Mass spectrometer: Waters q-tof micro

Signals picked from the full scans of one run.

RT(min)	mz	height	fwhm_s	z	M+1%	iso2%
6.24	841.146	1.1e4	3	1	26	-
6.24	819.347	2.3e3	1	-	-	-
6.24	926.622	2.1e3	3	-	-	-
6.24	184.074	3.5e3	5	-	-	-
6.24	819.501	1.4e3	1	-	-	-
6.24	819.955	1.4e3	3	-	-	-
6.25	910.638	4.8e3	3	-	-	-
6.25	854.699	6.9e3	3	-	-	-
6.25	859.622	2.5e3	3	-	-	-
6.26	656.582	2.8e3	3	-	-	-
6.26	760.594	2.0e3	2	-	-	-
6.26	925.607	1.9e3	2	-	-	-
6.26	810.634	1.5e3	2	-	-	-
6.26	867.690	2.6e3	2	-	-	-
6.26	708.618	2.3e3	3	1	40	-
6.26	923.722	1.9e3	6	1	35	-
6.26	1050.800	1.8e3	1	1	66	25
6.26	878.734	1.7e3	2	-	-	-
6.26	892.679	2.2e3	4	-	-	-
6.26	839.164	1.8e3	3	-	-	-
6.28	854.675	1.1e4	2	1	51	-
6.28	1024.774	5.9e3	3	1	73	23
6.28	973.654	2.4e3	3	1	46	-
6.28	790.558	2.2e3	3	-	-	-
6.28	841.711	6.8e3	2	-	-	-
6.28	873.757	1.9e3	2	-	-	-
6.28	427.327	1.6e3	2	2	58	-
6.29	880.692	1.5e3	1	1	56	-
6.29	921.640	1.5e3	3	1	65	-
6.29	786.606	1.4e3	3	-	-	-
6.29	879.667	2.7e3	3	-	-	-
6.29	876.703	1.9e3	2	-	-	-
6.29	692.667	5.6e3	3	-	-	-
6.30	790.670	5.9e3	2	1	44	12
6.30	878.668	4.5e3	3	-	-	-
6.30	850.627	2.4e3	2	-	-	-
6.30	876.716	2.1e3	1	-	-	-
6.30	858.695	2.0e3	2	-	-	-
6.30	674.640	1.9e3	2	1	62	-
6.30	850.642	2.6e3	2	-	-	-
6.30	760.585	2.3e3	5	-	-	-
6.31	948.743	6.4e3	4	1	69	24
6.31	696.625	2.0e3	3	-	-	-
6.31	846.691	1.4e3	2	-	-	-
6.31	974.759	9.2e3	7	-	-	-
6.31	841.723	2.7e3	1	-	-	-
6.31	904.718	1.7e3	3	-	-	-
6.32	852.650	9.4e3	2	-	-	-
6.32	976.771	2.1e3	4	-	-	-
6.32	874.637	1.4e3	3	1	63	-
6.32	923.734	2.0e3	6	-	-	-
6.32	920.708	1.4e3	4	1	70	-
6.33	671.536	1.8e3	2	1	54	30
6.34	680.668	9.5e3	3	1	52	16
6.34	1076.804	2.1e3	2	1	79	-
6.34	829.646	1.7e3	2	-	-	-
6.34	655.567	1.7e3	3	-	-	-
6.34	633.575	1.5e3	3	-	-	-
6.34	622.616	1.2e4	2	1	40	13
6.34	660.572	1.0e4	3	1	46	16
6.34	880.718	6.7e3	3	1	50	29
6.34	922.723	3.3e3	6	-	-	-
6.34	841.714	2.8e3	2	-	-	-
6.34	881.718	3.7e3	3	1	54	8
6.34	860.699	2.9e3	4	1	57	21
6.34	708.512	2.8e3	4	-	-	-
6.34	722.509	1.8e3	12	-	-	-
6.34	666.653	1.5e3	3	-	-	-
6.35	692.659	2.1e3	3	1	53	-
6.35	1050.790	6.5e3	3	1	68	31
6.35	692.673	2.3e3	3	-	-	-
6.36	824.614	1.6e3	2	1	55	-
6.36	824.624	1.6e3	1	-	-	-
6.36	840.640	1.4e3	2	-	-	-
6.37	760.596	2.2e3	3	-	-	-
6.38	858.698	7.8e3	3	1	57	-
6.38	790.566	1.6e3	3	-	-	-
6.38	884.712	7.0e3	3	1	64	20
6.38	975.763	5.8e3	7	1	39	13
6.38	897.713	1.9e3	2	1	49	-
6.38	843.726	3.0e3	4	1	55	26
6.38	1022.758	1.4e3	3	-	-	-
6.39	870.742	4.4e3	2	1	36	-
6.39	854.689	3.1e3	4	-	-	-
6.40	708.508	2.6e3	5	-	-	-
6.40	870.752	2.6e3	2	-	-	-
6.40	841.730	1.8e3	3	-	-	-
6.40	633.637	1.4e3	3	-	-	-
6.40	972.744	3.3e3	2	1	73	-
6.40	697.549	1.9e3	2	1	32	-
6.40	838.694	1.5e3	4	-	-	-
6.42	831.592	2.5e3	2	-	-	-
6.42	828.681	3.7e3	4	-	-	-
6.42	664.458	2.4e3	11	-	-	-
6.42	805.573	2.2e3	2	-	-	-
6.43	803.650	2.6e3	1	-	-	-
6.43	810.661	2.5e3	4	1	61	-
6.43	760.586	1.9e3	3	-	-	-
6.43	806.586	1.7e3	2	-	-	-
6.43	784.640	1.5e3	3	-	-	-
6.43	832.685	6.4e3	3	1	54	-
6.43	818.649	2.4e3	2	-	-	-
6.43	948.742	2.8e3	4	1	61	-
6.43	854.682	1.5e3	2	-	-	-
6.44	694.683	7.1e3	2	1	53	-
6.44	839.698	4.3e3	3	1	60	32
6.44	1026.789	4.7e3	3	1	50	26
6.44	907.733	1.5e3	2	-	-	-
6.44	856.716	4.0e3	4	1	50	-
6.44	790.563	1.5e3	3	-	-	-
6.44	906.725	1.4e3	3	-	-	-
6.45	907.713	1.6e3	2	-	-	-
6.45	676.660	2.4e3	4	1	56	22
6.45	723.739	1.6e3	3	-	-	-
6.46	946.727	5.6e3	3	1	62	-
6.46	818.660	2.3e3	4	1	59	-
6.46	226.953	1.4e3	10	-	-	-
6.47	630.620	4.4e3	3	1	43	-
6.47	721.508	3.8e3	31	1	50	-
6.47	880.714	3.8e3	2	1	57	27
6.47	670.612	5.2e3	2	1	64	-
6.47	648.628	4.2e3	3	1	41	-
6.47	706.682	2.1e3	3	1	56	-
6.47	686.584	3.0e3	2	1	57	-
6.47	790.685	1.9e3	2	-	-	-
6.48	922.727	2.9e3	3	1	58	-
6.49	682.682	5.8e3	2	1	47	-
6.49	226.950	1.6e3	3	-	-	-
6.49	662.584	9.3e3	2	1	46	15
6.49	851.716	2.3e3	2	-	-	-
6.49	644.632	2.0e3	2	1	39	-
6.49	700.599	1.4e3	2	-	-	-
6.50	684.623	2.8e3	3	1	48	-
6.50	852.688	2.7e3	3	1	49	36
6.50	826.665	2.6e3	2	1	72	-
6.50	664.455	2.2e3	7	1	37	-
6.50	668.650	1.5e3	2	-	-	-
6.51	1076.807	5.0e3	3	1	65	27
6.51	668.660	1.9e3	3	-	-	-
6.51	630.581	6.9e3	3	1	42	9
6.52	623.482	8.6e3	2	1	40	-
6.52	643.578	7.1e3	2	1	42	17
6.52	367.336	5.9e3	2	-	-	-
6.52	385.348	5.5e3	2	1	32	-
6.52	974.761	1.9e3	4	-	-	-
6.52	607.507	4.5e3	2	1	37	-
6.52	708.516	2.3e3	3	-	-	-
6.53	852.677	1.8e3	2	-	-	-
6.53	1053.813	1.7e3	3	-	-	-
6.53	836.696	3.8e3	2	1	48	24
6.54	708.508	2.3e3	3	-	-	-
6.54	975.765	1.4e3	2	1	45	-
6.54	814.712	3.1e3	2	-	-	-
6.54	816.650	1.8e3	2	-	-	-
6.54	815.727	1.8e3	2	-	-	-
6.55	948.745	7.4e3	4	1	60	-
6.55	636.631	4.6e3	3	1	54	-
6.55	1052.800	1.5e3	3	1	67	-
6.55	658.612	1.1e4	2	1	43	9
6.55	618.620	7.3e3	2	1	52	13
6.55	674.586	6.4e3	3	1	51	-
6.55	694.681	3.5e3	2	-	-	-
6.55	925.742	2.6e3	2	-	-	-
6.55	774.675	3.3e3	2	1	41	-
6.55	800.691	2.8e3	3	1	54	-
6.57	760.629	2.9e3	2	-	-	-
6.57	848.292	2.5e3	2	-	-	-
6.57	715.565	1.9e3	3	-	-	-
6.57	689.583	1.8e3	2	-	-	-
6.57	817.639	1.6e3	5	-	-	-
6.58	920.711	5.2e3	3	1	58	-
6.58	689.548	2.7e3	5	-	-	-
6.58	699.587	2.4e3	2	-	-	-
6.58	808.594	2.3e3	3	-	-	-
6.58	688.611	1.9e3	2	1	27	-
6.58	787.653	2.8e3	3	-	-	-
6.58	846.296	2.6e3	3	-	-	-
6.58	631.563	2.6e3	3	-	-	-
6.58	668.617	1.8e3	3	1	62	-
6.58	812.678	1.6e3	4	1	64	-
6.58	786.664	5.3e3	3	-	-	-
6.58	847.298	2.3e3	3	-	-	-
6.58	875.719	2.1e3	6	-	-	-
6.58	609.574	1.4e3	3	1	45	-
6.59	583.567	7.1e3	2	1	47	-
6.59	791.616	4.0e3	3	1	50	16
6.59	673.577	3.5e3	2	-	-	-
6.59	1188.109	3.3e3	2	1	83	-
6.59	901.737	2.1e3	3	-	-	-
6.59	651.658	2.0e3	1	-	-	-
6.59	826.706	1.8e3	2	-	-	-
6.59	880.694	1.5e3	1	-	-	-
6.59	807.593	4.3e3	3	-	-	-
6.59	565.557	1.1e4	2	-	-	-
6.59	313.275	7.1e3	2	1	17	-
6.59	786.658	4.8e3	2	1	63	53
6.59	760.641	4.3e3	2	1	58	-
6.60	621.523	8.4e3	3	1	35	18
6.60	765.600	3.6e3	2	1	48	17
6.60	766.597	1.8e3	2	1	34	-
